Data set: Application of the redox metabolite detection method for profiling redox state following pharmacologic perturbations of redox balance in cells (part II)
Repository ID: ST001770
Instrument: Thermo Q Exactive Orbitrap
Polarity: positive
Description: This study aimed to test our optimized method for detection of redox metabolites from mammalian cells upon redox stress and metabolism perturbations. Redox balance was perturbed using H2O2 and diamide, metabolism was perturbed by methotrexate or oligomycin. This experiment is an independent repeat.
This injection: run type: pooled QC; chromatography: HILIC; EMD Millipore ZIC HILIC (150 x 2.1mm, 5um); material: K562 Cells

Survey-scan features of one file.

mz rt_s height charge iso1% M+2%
132.093 525 1.4e6 - - -
537.195 525 1.2e6 - - -
132.059 525 1.1e6 - - -
132.077 527 1.5e9 1 0 -
133.080 527 6.5e7 1 1 -
263.146 527 4.3e7 1 7 -
133.074 527 1.5e7 1 5 -
114.066 527 1.2e7 - - -
115.050 527 1.7e6 - - -
666.131 527 1.5e6 1 27 -
90.055 530 4.2e7 1 3 -
132.070 530 1.0e7 - - -
132.082 530 8.8e6 - - -
132.036 530 3.3e6 - - -
132.083 530 3.1e6 - - -
132.086 530 2.2e6 - - -
132.085 532 2.8e6 - - -
114.055 532 1.9e6 - - -
132.067 534 7.6e7 1 5 -
129.066 534 2.5e7 1 6 -
86.060 534 3.7e6 - - -
123.989 536 1.5e6 - - -
309.129 536 1.2e6 - - -
156.077 538 9.1e7 1 7 -
203.053 538 1.3e7 1 5 -
110.071 538 6.6e6 1 8 -
301.127 538 5.9e6 - - -
141.999 538 4.5e6 - - -
165.088 538 3.7e6 - - -
355.068 538 3.1e6 1 15 -
297.057 538 2.9e6 - - -
230.096 538 2.8e6 1 14 -
232.043 538 1.8e6 - - -
194.102 538 1.3e6 - - -
298.116 538 1.2e6 - - -
176.092 538 1.1e6 - - -
348.070 540 4.6e6 1 12 -
192.040 540 1.4e6 - - -
170.058 542 8.1e7 1 4 1
339.108 542 7.1e6 1 9 -
325.127 542 3.7e6 - - -
398.168 542 3.0e6 - - -
229.118 545 1.6e7 1 10 -
146.092 545 7.3e6 - - -
316.126 545 2.5e6 - - -
664.116 547 3.1e7 1 25 6
332.561 547 9.5e6 2 24 -
101.071 547 3.5e6 - - -
169.058 547 3.1e6 - - -
147.069 547 2.2e6 - - -
542.069 547 1.4e6 - - -
84.044 549 2.0e7 1 5 -
110.027 549 7.0e6 - - -
74.096 549 3.6e6 - - -
123.055 549 3.3e6 1 7 -
147.070 549 3.2e6 - - -
102.055 549 1.6e6 - - -
147.076 551 5.1e8 1 0 1
130.050 551 3.6e8 1 5 1
148.080 551 2.8e7 1 13 -
131.047 551 1.2e6 - - -
130.055 553 2.4e6 - - -
522.121 553 1.9e6 - - -
133.061 555 3.1e7 - - -
84.044 555 2.0e7 - - -
148.073 555 4.1e6 - - -
126.022 557 1.0e8 1 2 5
251.036 557 8.4e6 - - -
141.018 557 5.5e6 - - -
192.050 557 1.9e6 - - -
501.066 557 1.7e6 - - -
626.079 557 1.2e6 - - -
258.075 557 1.1e6 - - -
473.119 560 2.3e6 1 13 -
508.105 560 1.8e6 - - -
633.119 560 1.2e6 - - -
133.061 562 1.2e8 1 4 1
116.034 562 1.0e7 1 5 -
361.182 562 2.8e6 1 16 -
95.013 562 2.2e6 - - -
773.076 562 1.5e6 1 20 -
74.024 562 1.1e6 - - -
90.055 564 4.5e7 1 3 1
177.039 564 3.9e7 1 7 1
141.018 564 8.9e6 1 8 -
129.018 564 4.2e6 1 7 -
194.066 564 4.1e6 1 7 -
86.060 564 2.8e6 - - -
148.004 564 1.7e6 - - -
523.048 564 1.2e6 - - -
74.096 566 3.3e6 - - -
155.043 566 2.4e6 - - -
333.086 568 8.1e7 1 11 4
104.071 568 2.8e7 1 4 -
199.021 568 1.3e7 1 6 -
227.114 568 9.1e6 1 10 -
87.044 568 5.2e6 - - -
537.042 568 1.4e6 1 17 -
156.077 570 3.5e7 - - -
355.068 570 3.4e6 1 12 -
399.144 572 6.1e7 1 16 4
106.050 572 8.3e6 - - -
298.096 572 3.3e6 1 13 -
250.093 572 1.8e6 1 11 -
76.039 577 3.4e6 - - -
582.210 577 2.2e6 - - -
184.009 577 1.7e6 - - -
516.152 577 1.4e6 - - -
98.984 577 1.3e6 - - -
242.077 577 1.2e6 - - -
216.063 579 5.7e6 - - -
184.081 579 5.7e6 - - -
206.055 579 4.8e6 - - -
389.121 579 2.8e6 - - -
427.106 579 2.3e6 - - -
184.057 579 1.1e6 - - -
184.100 579 1.1e6 - - -
184.073 581 1.9e9 1 6 1
367.139 581 3.4e8 1 11 2
550.205 581 1.3e7 1 17 -
125.000 581 6.2e6 - - -
339.108 581 5.9e6 - - -
185.070 581 5.5e6 - - -
156.042 581 1.6e6 - - -
733.270 581 1.3e6 - - -
572.186 581 1.1e6 - - -
148.060 583 1.2e8 1 6 1
84.044 583 5.2e6 - - -
184.059 583 2.6e6 - - -
86.096 583 1.7e6 - - -
367.120 583 1.7e6 - - -
184.089 583 1.6e6 - - -
184.054 583 1.4e6 - - -
184.094 583 1.1e6 - - -
102.055 585 5.0e6 - - -
176.055 585 3.4e6 - - -
184.006 585 2.9e6 - - -
367.115 585 2.2e6 - - -
158.045 585 1.8e6 - - -
395.161 585 1.7e6 - - -
184.142 587 1.2e6 - - -
176.103 590 3.5e6 - - -
159.076 590 2.9e6 - - -
184.086 590 2.3e6 - - -
688.134 592 9.5e6 1 26 12
710.117 592 1.2e6 1 31 -
162.076 594 1.2e6 - - -
505.069 596 1.4e8 1 19 8
134.045 596 8.8e6 1 5 -
262.050 596 5.2e6 - - -
306.075 596 3.4e6 1 11 5
527.052 596 2.2e6 1 24 -
173.021 596 1.9e6 - - -
88.039 596 1.4e6 - - -
428.036 600 4.0e6 1 15 5
489.115 602 5.1e6 1 16 -
339.070 602 3.7e6 1 9 -
716.104 602 2.9e6 1 25 15
114.066 605 2.4e6 - - -
212.043 607 1.2e8 1 4 1
395.109 607 9.5e6 1 10 2
132.077 607 9.4e6 1 3 -
634.114 607 2.7e6 1 12 -
276.119 607 2.0e6 1 10 -
131.118 607 1.6e6 - - -
550.106 607 1.4e6 1 23 -
213.040 607 1.1e6 - - -
104.107 609 3.4e7 1 5 -
423.079 609 1.7e7 1 8 2
608.089 611 1.3e7 1 21 5
204.087 611 5.3e6 1 9 -
245.113 611 2.2e6 1 11 -
819.124 611 1.9e6 1 24 5
138.055 611 1.6e6 1 7 -
615.154 611 1.1e6 1 19 -
104.107 613 4.1e7 1 6 -
130.050 613 2.3e6 - - -
131.118 613 2.2e6 1 6 -
114.091 613 1.7e6 1 9 -
104.107 622 2.6e7 - - -
258.110 622 1.3e6 - - -
231.097 622 1.1e6 1 9 -
265.111 624 1.6e7 1 12 4
122.071 624 2.8e6 1 7 -
399.144 624 2.4e6 1 14 4
144.048 624 1.1e6 - - -
156.077 626 9.9e6 - - -
241.031 626 7.5e6 1 6 -
263.013 626 1.3e6 1 7 8
204.087 637 1.2e6 1 7 -
416.860 639 1.1e6 - - -
283.019 641 1.2e6 1 6 -
223.075 644 1.2e7 1 8 5
335.073 644 2.3e6 1 8 -
156.077 646 4.3e6 - - -
279.047 646 3.7e6 1 9 -
136.062 646 2.9e6 - - -
203.053 648 9.9e6 1 7 1
198.097 648 4.8e6 1 6 -
243.026 648 1.8e6 1 6 -
